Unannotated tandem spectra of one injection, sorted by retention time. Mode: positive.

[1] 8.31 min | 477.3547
mz,intensity
106.068,4
121.098,4
123.039,5
131.083,4
149.135,7
164.114,7
165.126,4
171.998,4
192.152,5
205.163,5
225.114,4
231.947,5
305.129,12
306.126,4
307.135,5
321.088,4
349.228,4
362.195,10
363.177,4
364.200,4
434.379,4
477.356,100

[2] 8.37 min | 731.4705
mz,intensity
139.077,8
181.116,8
183.105,7
211.098,12
219.107,9
227.129,9
249.110,43
269.252,15
283.264,57
343.241,6
401.232,6
411.363,7
415.287,6
419.237,7
447.248,8
453.253,7
475.229,28
477.356,11
543.370,8
729.459,13
729.523,13
731.471,100

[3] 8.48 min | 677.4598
mz,intensity
147.117,9
195.099,7
199.147,7
211.094,7
281.253,7
361.235,13
362.237,12
373.219,8
421.221,14
483.363,7
489.353,10
490.358,8
495.265,13
506.352,7
519.399,7
523.367,9
551.328,16
607.390,13
674.464,9
674.507,15
675.476,30
677.460,100

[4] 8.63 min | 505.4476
mz,intensity
77.038,76
97.066,93
123.047,93
127.149,73
137.061,98
140.122,98
147.087,78
163.152,90
166.098,61
219.098,78
222.120,59
249.180,71
324.341,100
449.292,68
503.278,100

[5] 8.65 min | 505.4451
mz,intensity
85.102,94
107.089,71
109.102,75
111.082,79
119.032,100
123.118,65
135.115,63
137.095,65
163.126,65
168.136,67
177.097,77
179.095,60
191.115,63
193.122,67
219.095,63
221.114,77
227.159,63
247.135,60
248.074,63
324.336,67
503.282,79
503.373,77

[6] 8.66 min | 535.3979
mz,intensity
93.068,2
112.044,2
135.087,2
143.034,2
172.089,2
193.118,4
233.113,2
254.247,3
263.126,2
276.160,3
279.158,3
281.296,10
282.279,93
283.282,19
299.309,15
300.308,4
310.230,2
447.339,3
477.275,2
500.500,2
533.368,4
535.395,100

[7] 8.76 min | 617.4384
mz,intensity
97.064,3
107.084,4
149.096,4
151.111,3
263.164,4
307.188,5
309.201,5
311.256,4
317.177,4
331.150,8
333.167,29
334.174,10
335.183,4
336.194,4
361.196,6
363.216,7
364.217,4
393.351,3
615.425,12
615.497,5
615.571,4
617.439,100

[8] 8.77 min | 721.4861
mz,intensity
87.045,5
133.100,5
149.132,4
183.102,4
189.114,4
201.141,4
211.095,4
239.125,8
327.195,4
363.213,5
363.254,4
393.249,4
465.244,19
505.352,16
533.383,18
534.383,5
645.472,4
677.464,6
718.497,14
718.551,5
719.508,21
721.484,100

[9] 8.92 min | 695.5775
mz,intensity
127.078,5
133.095,6
147.116,5
149.096,5
153.090,6
183.100,4
191.107,4
197.131,4
233.155,4
261.185,4
277.155,4
280.157,5
284.267,6
293.141,4
295.153,5
309.281,4
311.294,5
341.211,4
402.240,4
692.514,11
693.490,22
695.578,100

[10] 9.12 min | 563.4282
mz,intensity
95.083,2
119.087,2
123.082,2
135.120,1
146.998,1
149.097,2
183.113,2
191.047,2
193.124,1
204.106,2
249.258,1
251.113,1
269.242,2
279.157,6
305.177,1
313.267,2
335.151,1
446.385,1
561.330,5
561.412,3
561.783,2
563.429,100

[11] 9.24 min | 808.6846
mz,intensity
124.087,4
133.085,4
177.113,4
195.124,5
225.165,3
227.128,3
255.232,37
256.237,9
269.247,37
270.252,3
281.242,4
283.262,100
284.265,27
285.273,3
297.282,13
298.279,3
345.205,3
349.196,3
549.355,3
805.579,7
806.584,8
808.683,8

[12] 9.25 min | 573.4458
mz,intensity
81.075,8
124.088,8
134.101,7
145.103,9
189.111,7
190.136,6
261.146,100
261.189,6
262.151,19
275.157,12
276.162,7
289.177,34
290.168,8
312.201,8
317.207,9
319.191,9
324.107,7
345.715,7
517.242,6
539.668,6
569.507,8
573.448,64

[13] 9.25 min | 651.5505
mz,intensity
100.113,4
101.064,3
127.079,4
137.096,5
139.112,5
145.100,4
147.124,4
151.111,6
159.118,5
183.104,5
223.092,4
283.262,5
284.267,4
285.264,4
363.210,4
364.213,8
379.250,3
399.214,7
629.121,4
648.490,8
649.482,8
651.553,100

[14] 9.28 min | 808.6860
mz,intensity
133.084,5
149.095,4
227.202,4
239.150,3
239.233,4
255.231,56
256.234,15
269.247,28
270.248,7
279.160,3
281.246,4
283.262,100
284.265,25
285.264,4
297.279,9
310.290,3
327.293,3
362.320,3
479.230,3
805.570,14
806.584,6
808.681,19

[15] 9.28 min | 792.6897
mz,intensity
133.100,2
177.112,3
211.241,2
223.133,3
227.201,3
241.217,2
283.262,100
284.218,2
284.265,14
297.281,6
301.173,3
309.276,3
310.280,3
311.256,3
311.294,18
312.297,3
477.283,3
533.348,3
534.344,3
789.548,11
790.564,4
792.686,5

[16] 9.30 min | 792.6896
mz,intensity
133.085,4
207.141,3
223.131,4
249.110,3
255.232,3
269.254,3
283.263,100
284.267,29
297.280,3
298.288,4
307.227,3
309.278,8
310.281,3
311.294,16
312.298,6
477.242,3
533.356,3
789.466,3
789.577,11
790.567,7
790.578,7
792.695,8

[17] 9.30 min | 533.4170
mz,intensity
77.040,5
82.062,6
93.067,5
111.082,5
123.079,5
127.045,6
135.118,5
136.075,6
170.115,6
195.181,5
207.140,5
217.121,8
224.233,5
247.172,6
263.162,100
264.164,12
264.267,12
303.182,6
530.513,5
531.320,10
531.397,7
533.413,29

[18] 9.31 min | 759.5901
mz,intensity
117.089,2
233.174,2
237.147,2
267.166,2
283.254,2
307.179,2
307.265,2
335.298,2
337.200,2
411.360,2
417.217,2
420.237,2
431.272,2
445.261,2
447.273,4
603.400,2
615.501,2
631.422,2
756.539,3
757.016,2
757.559,9
759.594,100

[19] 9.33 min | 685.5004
mz,intensity
125.062,6
133.101,7
221.117,6
227.125,5
233.083,6
239.099,8
249.111,12
279.152,5
281.246,28
309.280,17
317.174,9
347.219,21
348.227,5
361.023,6
385.233,5
399.218,10
401.230,100
402.231,30
431.274,18
682.529,7
683.488,21
685.500,63

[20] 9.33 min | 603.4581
mz,intensity
110.071,4
112.082,4
193.126,4
227.198,10
255.231,4
277.138,4
283.257,4
291.160,5
293.173,4
305.178,4
311.295,5
319.189,14
320.194,5
345.244,7
347.220,100
348.223,18
349.232,12
445.360,5
533.422,4
601.436,5
601.481,4
603.459,35

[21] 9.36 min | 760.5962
mz,intensity
133.087,7
167.108,6
175.132,8
203.121,5
227.200,13
233.173,8
255.163,5
255.232,14
269.251,8
281.246,6
283.261,45
307.187,4
417.221,5
427.282,6
431.276,5
432.289,5
445.257,5
447.273,9
757.546,9
758.530,11
758.578,8
760.598,100

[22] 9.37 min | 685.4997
mz,intensity
151.115,2
281.247,17
282.248,2
295.269,2
345.209,2
347.218,4
361.232,2
375.216,2
376.250,2
377.227,2
389.228,2
399.215,3
401.230,100
402.232,23
403.241,3
429.264,3
431.275,2
615.490,2
682.531,5
683.483,4
685.500,53

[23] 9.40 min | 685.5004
mz,intensity
121.101,3
133.101,4
135.117,4
151.109,3
152.117,4
281.248,10
291.158,3
317.173,3
347.218,4
373.208,3
375.211,3
399.214,6
401.230,100
402.234,22
403.238,6
429.268,4
431.278,10
682.530,5
682.571,3
683.489,4
683.562,4
685.499,36

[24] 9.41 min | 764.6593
mz,intensity
101.070,9
117.089,8
151.118,4
209.116,7
255.231,51
256.237,10
269.246,26
270.250,10
283.263,100
284.267,22
285.270,10
297.281,6
317.174,5
342.192,4
438.789,5
467.312,5
483.281,6
485.284,7
505.335,6
761.558,12
762.562,13
764.657,15

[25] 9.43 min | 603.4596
mz,intensity
123.079,7
124.088,5
149.133,4
153.132,4
227.214,5
231.171,5
244.160,5
255.228,10
269.251,6
283.262,6
291.189,7
297.286,5
305.172,8
319.186,8
345.197,7
347.220,100
348.224,34
349.225,7
601.440,21
601.509,6
601.568,6
603.457,65

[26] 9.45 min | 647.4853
mz,intensity
107.088,4
143.110,6
147.119,5
225.074,5
265.152,6
281.250,8
283.265,6
309.279,23
310.281,9
319.190,7
335.178,8
347.220,8
348.219,4
359.221,6
360.218,5
361.235,43
362.236,16
363.215,26
364.213,5
644.504,6
645.470,30
647.484,100

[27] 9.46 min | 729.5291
mz,intensity
124.086,7
163.073,7
179.106,7
209.115,7
255.121,6
319.186,6
361.232,7
403.241,7
411.368,10
415.209,6
417.227,27
431.279,8
445.254,10
447.270,8
449.289,18
469.298,6
495.393,8
726.590,16
727.519,13
727.593,15
727.655,10
729.529,100

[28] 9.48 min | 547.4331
mz,intensity
101.072,8
105.073,4
107.087,5
109.064,6
155.982,5
157.102,6
179.087,5
219.145,5
261.107,5
263.161,100
264.114,5
264.165,20
265.168,8
275.160,5
281.172,10
296.286,5
389.184,5
419.284,5
420.398,5
544.405,5
545.314,5
547.434,35

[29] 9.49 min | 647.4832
mz,intensity
175.132,6
219.207,5
233.078,9
255.232,5
263.167,5
281.250,10
282.250,5
293.173,4
295.255,5
309.279,26
310.285,9
333.197,5
347.217,8
361.235,55
362.239,17
363.217,18
364.214,6
391.246,5
644.465,6
645.458,22
645.501,30
647.483,100

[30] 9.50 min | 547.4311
mz,intensity
217.118,2
263.161,100
264.165,18
265.166,3
547.431,18

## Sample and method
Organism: Homo sapiens
MS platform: maXis
Study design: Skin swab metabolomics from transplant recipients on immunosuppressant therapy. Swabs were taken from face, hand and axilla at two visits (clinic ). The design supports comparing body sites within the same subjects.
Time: clinic visit
Extract: methanol 100%
Method: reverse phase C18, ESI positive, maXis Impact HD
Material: face skin swab
Treatment: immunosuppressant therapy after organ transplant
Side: Left
Clinical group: transplant recipients, chronic illness
Study: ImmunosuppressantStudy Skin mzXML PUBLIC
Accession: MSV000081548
